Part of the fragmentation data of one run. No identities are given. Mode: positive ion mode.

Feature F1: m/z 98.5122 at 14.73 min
* 96.009|10000
* 87.004|7324
* 97.009|1587
* 90.947|646

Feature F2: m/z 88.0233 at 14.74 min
* 86.007|10000
* 77.999|7856
* 88.022|2460

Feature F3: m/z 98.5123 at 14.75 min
* 87.004|10000
* 96.010|7783
* 78.000|694
* 90.949|662
* 97.011|643
* 95.011|612
* 79.020|541
* 88.023|522
* 95.985|274
* 82.999|204
* 96.972|204

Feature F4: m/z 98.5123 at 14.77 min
* 96.010|10000
* 87.004|8271
* 95.013|1151
* 86.006|663
* 90.947|421
* 97.010|330
* 77.999|296
* 82.996|250

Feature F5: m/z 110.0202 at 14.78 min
* 87.004|10000
* 96.009|8174
* 99.014|2305
* 110.020|1073
* 105.015|1060
* 86.007|614
* 97.010|565
* 77.999|468
* 98.015|462
* 95.013|414
* 106.015|305
* 108.018|253
* 88.006|222
* 99.947|214

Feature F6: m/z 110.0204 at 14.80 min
* 87.004|10000
* 96.009|7305
* 99.014|1981
* 105.015|1179
* 110.021|934
* 78.000|534
* 95.012|431
* 97.010|422
* 86.008|409
* 108.018|351
* 88.004|345
* 98.014|312
* 106.015|233

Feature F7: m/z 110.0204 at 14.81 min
* 87.004|10000
* 96.009|8975
* 99.013|2098
* 110.021|1643
* 105.015|1053
* 98.013|765
* 86.006|699
* 77.998|677
* 95.012|562
* 97.010|551
* 108.020|352
* 106.014|301
* 88.004|237
* 90.946|231
* 99.946|215

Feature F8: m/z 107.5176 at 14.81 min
* 95.012|10000
* 86.006|8208
* 87.003|3271
* 90.947|3210
* 95.031|2222
* 105.001|2037
* 105.031|1852
* 97.993|1605
* 99.013|1605
* 106.013|1543
* 97.955|1296
* 90.898|1235
* 88.954|864

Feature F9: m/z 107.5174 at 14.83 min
* 86.008|10000
* 87.003|3926
* 95.011|2888
* 97.027|2666
* 105.029|1926
* 104.016|1777
* 97.008|1555
* 90.900|1407

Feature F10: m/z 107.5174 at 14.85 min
* 95.011|10000
* 86.006|8667
* 96.010|8223
* 97.008|6777
* 79.000|3999
* 104.016|2888
* 95.039|1333

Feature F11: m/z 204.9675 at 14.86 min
* 192.037|10000
* 186.963|5747
* 172.030|5630
* 114.971|2874
* 194.996|2874
* 146.961|2695
* 181.955|2695
* 183.034|2395
* 193.055|2335
* 148.990|2216
* 128.947|2096
* 180.958|2036
* 204.964|1917
* 172.098|1857
* 100.964|1677
* 166.960|1677
* 127.979|1556
* 136.953|1497
* 162.969|1437
* 186.067|1437
* 178.916|1377
* 191.080|1317

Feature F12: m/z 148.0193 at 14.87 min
* 123.964|10000
* 148.018|8809
* 130.009|8384
* 131.975|2595
* 122.955|2000
* 130.089|1787
* 124.017|1617
* 133.962|1532
* 146.094|1447
* 78.998|1404
* 120.013|1277
* 122.021|1277
* 129.948|1107
* 97.000|1064
* 121.075|1064
* 124.967|894
* 124.993|894
* 128.952|851
* 90.905|766
* 142.027|638
* 138.958|553
* 115.974|511

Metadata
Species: Citrus sinensis
Mass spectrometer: maXis 4G
Preparation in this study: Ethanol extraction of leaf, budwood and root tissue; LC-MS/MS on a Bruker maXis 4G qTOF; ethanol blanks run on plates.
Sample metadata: strain: Hamlin scion; setting: orchard grove; genotype: rootstock Swingle; material: Leaf; extract: ethanol; disease rating: 3.5
Title: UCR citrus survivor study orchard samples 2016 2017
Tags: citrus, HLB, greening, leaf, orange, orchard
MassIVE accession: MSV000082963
